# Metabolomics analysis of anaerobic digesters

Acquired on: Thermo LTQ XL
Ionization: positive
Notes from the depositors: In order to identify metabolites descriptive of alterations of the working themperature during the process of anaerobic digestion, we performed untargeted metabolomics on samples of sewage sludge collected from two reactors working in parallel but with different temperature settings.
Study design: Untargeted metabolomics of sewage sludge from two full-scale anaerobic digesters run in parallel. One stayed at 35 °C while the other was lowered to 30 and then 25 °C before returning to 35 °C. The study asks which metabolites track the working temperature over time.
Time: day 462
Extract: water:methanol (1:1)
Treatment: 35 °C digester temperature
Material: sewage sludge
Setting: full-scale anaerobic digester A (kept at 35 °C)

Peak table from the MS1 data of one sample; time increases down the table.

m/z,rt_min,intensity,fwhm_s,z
64.015,19.31,3.4e5,8,-
507.328,19.31,1.3e4,15,-
414.953,19.31,9.9e3,37,-
372.346,19.31,7.4e3,15,-
155.154,19.34,1.2e4,7,-
69.044,19.34,7.4e3,5,-
112.895,19.36,2.1e4,44,-
87.091,19.37,7.9e3,17,-
140.001,19.39,2.7e5,23,-
164.117,19.39,2.4e4,4,-
77.071,19.39,1.6e4,8,-
212.086,19.39,7.0e3,14,-
146.094,19.40,2.5e4,4,-
326.068,19.40,1.3e4,8,-
131.162,19.40,9.3e3,18,-
268.098,19.42,3.3e4,5,-
286.108,19.45,1.8e4,11,-
325.073,19.45,1.7e4,13,-
158.985,19.45,1.1e4,25,-
213.934,19.45,9.9e3,39,-
267.172,19.46,9.5e3,21,-
83.060,19.46,8.9e3,31,-
74.096,19.49,1.2e5,65,-
372.347,19.49,7.3e3,6,-
242.087,19.51,1.3e4,21,-
77.071,19.52,1.6e4,8,-
96.921,19.52,1.1e4,38,-
158.985,19.52,9.8e3,27,-
61.047,19.52,8.4e3,8,-
82.970,19.54,1.1e4,131,-
411.321,19.54,8.4e3,17,-
164.121,19.54,7.9e3,19,-
164.123,19.54,7.7e3,5,-
194.593,19.54,7.1e3,19,-
118.086,19.55,2.7e4,16,-
136.940,19.57,7.7e4,48,-
112.896,19.57,1.8e4,6,-
325.073,19.57,1.6e4,18,-
104.107,19.58,7.5e3,24,-
139.990,19.58,7.4e3,26,-
288.117,19.60,1.4e4,18,-
81.987,19.61,3.7e4,46,-
302.305,19.61,1.1e4,34,-
398.002,19.61,9.9e3,26,-
104.992,19.61,9.4e3,84,-
166.113,19.62,1.3e4,17,-
163.132,19.62,8.1e3,40,-
64.015,19.64,3.0e5,15,1
370.295,19.64,1.6e4,13,-
167.963,19.64,1.0e4,28,-
289.113,19.64,1.0e4,8,-
436.253,19.64,9.6e3,10,-
183.061,19.64,7.1e3,5,-
200.018,19.65,8.5e3,13,-
480.279,19.67,8.6e3,21,-
181.028,19.68,2.9e5,16,-
95.060,19.68,1.1e4,5,-
164.127,19.68,1.0e4,14,-
325.069,19.68,9.7e3,6,-
112.896,19.70,1.9e4,9,-
219.036,19.70,8.3e3,4,-
330.336,19.70,7.4e3,19,-
194.117,19.71,7.1e3,5,-
98.975,19.73,1.0e4,39,-
165.109,19.74,2.5e5,24,-
144.981,19.74,3.3e4,62,-
118.086,19.74,3.1e4,11,-
131.162,19.74,1.0e4,14,-
208.990,19.74,7.4e3,12,-
200.019,19.76,1.2e4,18,-
109.076,19.76,9.9e3,25,-
316.001,19.76,7.3e3,11,-
138.938,19.77,1.4e4,62,-
267.172,19.77,9.1e3,13,-
199.180,19.77,8.8e3,24,-
406.202,19.79,9.6e3,11,-
199.001,19.79,8.0e3,13,-
181.028,19.82,2.7e5,77,-
118.086,19.82,3.7e4,24,-
120.966,19.82,3.4e4,82,-
146.093,19.82,1.8e4,10,-
64.015,19.85,3.2e5,8,-
166.113,19.85,1.4e4,22,-
326.066,19.85,1.1e4,32,-
193.143,19.85,7.9e3,7,-
164.095,19.85,7.6e3,8,-
306.263,19.86,1.1e4,25,-
480.279,19.86,8.0e3,37,-
364.091,19.88,2.0e4,53,-
166.115,19.88,1.0e4,13,-
155.154,19.88,1.0e4,21,-
194.594,19.88,7.7e3,13,-
278.955,19.89,1.2e4,11,-
64.015,19.92,3.3e5,17,-
105.042,19.92,1.2e4,17,-
358.367,19.92,1.2e4,66,-
243.287,19.92,9.7e3,44,-
207.159,19.92,9.0e3,44,-
107.055,19.92,7.4e3,16,-
406.201,19.92,7.1e3,7,-
287.116,19.94,1.0e5,47,-
77.071,19.94,1.7e4,43,-
164.122,19.94,1.5e4,7,-
212.086,19.94,1.0e4,21,-
289.113,19.94,9.4e3,77,-
269.101,19.94,7.9e3,12,-
378.321,19.94,7.3e3,11,-
60.063,19.95,2.9e4,37,-
164.079,19.95,1.4e4,13,-
146.099,19.95,1.0e4,17,-
140.001,20.00,2.5e5,48,-
112.896,20.00,1.7e4,5,-
165.965,20.00,1.5e4,24,-
81.987,20.01,3.1e4,15,-
286.122,20.03,1.2e4,7,-
56.049,20.03,7.3e3,17,-
158.012,20.04,5.4e4,45,-
150.094,20.04,1.7e4,14,-
151.096,20.04,1.2e4,49,-
158.985,20.04,1.2e4,40,-
104.106,20.04,1.1e4,21,-
414.953,20.04,1.1e4,19,-
166.116,20.04,8.4e3,8,-
139.990,20.04,7.7e3,24,-
141.005,20.07,8.8e3,18,-
183.047,20.12,2.0e4,10,-
167.963,20.12,8.3e3,31,-
81.044,20.12,8.1e3,28,-
165.109,20.13,2.8e5,23,-
131.162,20.13,1.0e4,23,-
217.049,20.13,9.6e3,33,-
213.934,20.13,9.4e3,22,-
184.045,20.13,9.3e3,12,-
411.320,20.13,9.1e3,13,-
268.103,20.15,1.6e4,41,-
146.093,20.15,1.3e4,26,-
193.142,20.16,1.2e4,13,-
288.117,20.16,1.1e4,17,-
406.202,20.16,7.4e3,17,-
112.895,20.18,1.9e4,10,-
166.114,20.18,1.5e4,6,-
77.071,20.18,7.8e3,10,-
503.376,20.18,7.0e3,8,-
109.076,20.18,6.9e3,6,-
114.091,20.19,1.8e4,33,-
419.277,20.19,1.8e4,12,-
118.086,20.21,2.9e4,22,-
278.955,20.21,8.4e3,9,-
524.306,20.21,7.1e3,8,-
105.042,20.22,1.2e4,15,-
64.015,20.24,2.6e5,28,-
164.106,20.24,5.4e4,12,-
204.015,20.24,1.4e4,41,-
338.967,20.24,7.0e3,6,-
414.953,20.25,7.4e3,5,-
60.045,20.27,8.1e3,8,-
83.060,20.28,8.7e3,45,-
391.283,20.30,1.1e4,12,-
286.122,20.31,1.1e4,9,-
98.975,20.31,1.1e4,9,-
69.044,20.31,7.5e3,15,-
411.321,20.33,8.9e3,26,-
96.921,20.33,7.3e3,5,-
59.061,20.36,9.2e3,8,-
60.057,20.36,8.1e3,28,-
81.987,20.37,2.9e4,25,-
114.091,20.37,1.4e4,14,-
325.072,20.39,1.8e4,41,-
372.347,20.39,1.0e4,18,-
155.154,20.39,9.3e3,24,-
240.999,20.39,9.2e3,22,-
146.094,20.40,1.8e4,6,-
104.107,20.40,1.0e4,13,-
306.263,20.40,9.9e3,47,-
326.068,20.43,1.3e4,22,-
338.967,20.43,8.4e3,20,-
95.023,20.43,7.4e3,13,-
164.140,20.45,1.3e4,14,-
406.202,20.45,8.6e3,7,-
164.107,20.46,7.6e4,13,-
286.119,20.46,3.2e4,9,-
286.107,20.46,2.1e4,18,-
200.026,20.46,1.2e4,13,-
524.305,20.46,9.0e3,12,-
77.004,20.46,7.5e3,14,-
114.892,20.49,1.1e4,44,-
96.921,20.51,1.1e4,48,-
164.116,20.52,2.9e4,30,-
435.250,20.52,2.1e4,23,-
213.934,20.52,8.9e3,21,-
146.094,20.54,1.8e4,6,-
480.279,20.54,1.0e4,4,-
459.350,20.54,7.4e3,10,-
330.336,20.55,1.1e4,13,-
164.125,20.55,9.7e3,8,-
166.113,20.57,1.6e4,33,-
217.049,20.57,7.1e3,5,-
287.116,20.63,1.2e5,58,-
164.106,20.63,6.9e4,4,-
164.126,20.63,9.4e3,8,-
140.001,20.64,1.9e5,43,-
74.096,20.64,1.2e5,68,-
325.073,20.64,1.5e4,18,-
60.057,20.64,7.9e3,41,-
164.099,20.69,1.8e4,8,-
286.107,20.70,1.5e4,10,-
104.106,20.70,1.2e4,6,-
194.117,20.70,9.8e3,13,-
166.116,20.72,7.1e3,31,-
105.042,20.73,9.7e3,11,-
218.996,20.75,1.1e4,14,-
165.109,20.76,3.1e5,17,-
164.140,20.76,1.7e4,14,-
286.107,20.76,1.4e4,19,-
288.117,20.76,1.3e4,32,-
172.152,20.76,9.3e3,5,-
164.119,20.78,1.8e4,28,-
164.079,20.81,1.9e4,33,-
372.347,20.81,7.0e3,18,-
81.987,20.82,2.9e4,78,-
268.097,20.82,2.0e4,14,-
256.973,20.82,9.3e3,31,-
164.095,20.82,8.0e3,4,-
286.100,20.82,7.6e3,7,-
503.376,20.82,7.5e3,23,-
136.940,20.84,5.6e4,17,-
192.141,20.84,5.2e4,147,-
146.099,20.84,1.5e4,14,-
138.938,20.84,8.9e3,24,-
524.305,20.84,7.8e3,19,-
59.054,20.84,7.4e3,11,-
164.106,20.85,7.3e4,15,-
195.122,20.85,1.1e4,6,-
164.116,20.87,3.8e4,11,-
358.368,20.87,1.3e4,20,-
141.005,20.87,7.0e3,16,-
80.993,20.90,1.1e4,16,-
207.159,20.90,8.4e3,9,-
286.119,20.91,3.3e4,4,-
164.140,20.91,1.8e4,9,-
406.202,20.91,1.3e4,53,-
164.079,20.91,1.3e4,16,-
326.068,20.91,1.3e4,35,-
480.279,20.91,1.3e4,21,-
200.026,20.91,1.1e4,5,-
164.093,20.93,9.6e3,17,-
146.094,20.94,1.7e4,16,-
104.992,20.94,8.7e3,23,-
98.975,20.94,7.4e3,24,-
146.093,20.96,2.2e4,10,-
64.015,20.99,2.4e5,7,-
64.015,21.03,2.5e5,5,-
178.125,21.03,2.6e4,95,-
164.092,21.03,1.1e4,10,-
165.109,21.05,3.6e5,13,-
117.113,21.05,2.2e4,5,-
114.091,21.05,1.9e4,29,-
120.966,21.05,1.5e4,14,-
164.140,21.05,1.0e4,13,-
151.096,21.05,9.1e3,26,-
109.076,21.05,8.0e3,6,-
164.106,21.06,7.0e4,7,-
268.103,21.08,1.3e4,22,-
224.128,21.08,9.9e3,5,-
164.118,21.09,2.0e4,8,-
316.985,21.12,1.4e4,21,-
60.045,21.15,8.4e3,5,-
356.352,21.15,7.3e3,13,-
195.122,21.15,7.2e3,8,-
165.109,21.17,3.1e5,4,-
302.305,21.17,1.4e4,43,-
287.116,21.18,1.1e5,14,-
74.096,21.18,9.3e4,4,-
164.171,21.18,1.9e4,287,-
150.094,21.18,1.5e4,6,-
325.072,21.18,1.5e4,8,-
207.159,21.18,1.0e4,32,-
267.171,21.18,8.3e3,53,-
247.209,21.18,7.1e3,22,-
164.101,21.20,2.2e4,9,-
146.093,21.21,2.0e4,5,-
435.252,21.21,1.3e4,5,-
459.350,21.21,7.9e3,33,-
81.044,21.21,7.8e3,26,-
165.109,21.23,3.2e5,9,-
181.028,21.23,1.8e5,20,-
151.096,21.23,1.2e4,11,-
167.110,21.23,1.1e4,42,-
59.047,21.23,7.5e3,105,-
77.071,21.24,1.2e4,31,-
192.141,21.26,4.9e4,63,1
165.115,21.27,1.6e4,96,-
124.086,21.27,1.3e4,39,-
384.081,21.27,1.2e4,15,-
326.065,21.27,1.0e4,35,-
81.044,21.27,8.7e3,14,-
344.166,21.29,2.4e4,51,-
83.060,21.29,1.1e4,20,-
166.116,21.29,8.5e3,19,-
59.061,21.29,7.8e3,8,-
112.895,21.30,2.4e4,34,-
164.094,21.30,7.1e3,5,-
140.001,21.32,1.4e5,8,-
183.047,21.32,8.4e3,15,-
268.103,21.33,1.5e4,10,-
256.973,21.33,8.1e3,11,-
166.106,21.36,2.1e5,248,-
286.122,21.36,1.6e4,6,-
212.086,21.36,1.2e4,61,-
114.091,21.36,1.0e4,8,-
213.934,21.36,1.0e4,5,-
164.080,21.36,9.8e3,8,-
287.116,21.38,1.1e5,96,-
104.107,21.38,1.1e4,29,-
64.015,21.39,2.7e5,19,-
206.991,21.39,7.2e3,7,-
181.028,21.41,1.7e5,79,-
435.250,21.41,1.9e4,55,-
146.093,21.41,1.6e4,21,-
194.598,21.41,7.6e3,30,-
286.106,21.42,1.7e4,13,-
118.086,21.44,4.7e4,32,-
120.966,21.44,2.4e4,23,-
114.892,21.44,1.2e4,49,-
289.112,21.44,9.4e3,29,-
131.162,21.44,8.4e3,9,-
243.287,21.45,8.6e3,4,-
567.329,21.45,8.0e3,22,-
74.096,21.47,8.9e4,20,-
164.079,21.47,1.6e4,13,-
164.140,21.47,1.4e4,15,-
104.992,21.47,7.6e3,43,-
164.101,21.50,2.0e4,10,-
117.113,21.51,2.7e4,25,-
114.091,21.51,1.7e4,15,-
372.347,21.51,1.2e4,49,-
98.975,21.51,9.0e3,16,-
256.973,21.51,8.7e3,11,-
503.377,21.51,7.0e3,19,-
64.015,21.53,2.2e5,6,-
330.336,21.53,1.1e4,59,-
112.895,21.54,2.3e4,7,-
391.284,21.56,1.6e4,8,-
222.004,21.56,8.1e3,16,-
164.102,21.59,2.9e4,5,-
164.123,21.59,1.5e4,7,-
88.075,21.62,7.5e4,123,-
286.106,21.62,1.8e4,18,-
164.140,21.62,1.5e4,14,-
104.107,21.62,9.7e3,25,-
83.060,21.63,1.0e4,31,-
449.216,21.63,9.5e3,34,-
146.100,21.63,9.2e3,9,-
158.985,21.63,7.4e3,44,-
289.112,21.65,7.1e3,12,-
267.172,21.66,8.3e3,18,-
165.109,21.68,3.4e5,5,-
288.117,21.68,1.6e4,13,-
326.066,21.68,9.9e3,8,-
120.966,21.69,1.7e4,8,-
325.072,21.71,1.7e4,41,-
164.079,21.72,2.0e4,15,-
459.351,21.72,7.1e3,13,-
206.991,21.72,7.0e3,5,-
165.109,21.74,3.2e5,6,-
74.096,21.74,9.9e4,34,-
112.895,21.74,2.3e4,13,-
609.175,21.74,7.5e3,14,-
81.044,21.77,1.0e4,29,-
60.043,21.77,8.2e3,8,-
172.152,21.77,8.0e3,4,-
79.991,21.77,7.1e3,6,-
455.347,21.78,1.4e4,25,-
60.057,21.78,7.7e3,16,-
480.279,21.81,8.1e3,14,-
146.094,21.83,1.7e4,12,-
326.066,21.83,1.3e4,14,-
164.106,21.84,8.2e4,15,-
286.107,21.84,1.7e4,27,-
96.921,21.84,9.5e3,43,-
207.158,21.84,8.7e3,15,-
199.180,21.84,8.0e3,18,-
120.966,21.87,1.7e4,5,-
167.110,21.87,9.3e3,52,-
164.128,21.87,7.8e3,15,-
98.975,21.87,7.6e3,14,-
81.987,21.89,2.1e4,6,-
222.005,21.89,1.0e4,8,-
77.071,21.89,8.2e3,35,-
164.117,21.90,2.1e4,6,-
289.112,21.90,8.4e3,20,-
95.060,21.92,7.9e3,45,-
117.113,21.94,2.9e4,25,-
114.091,21.94,1.8e4,24,-
325.072,21.94,1.6e4,14,-
139.990,21.94,9.9e3,23,-
243.287,21.95,7.7e3,49,-
138.938,21.97,7.2e3,6,-
64.015,21.98,2.4e5,17,-
178.125,21.98,2.5e4,32,-
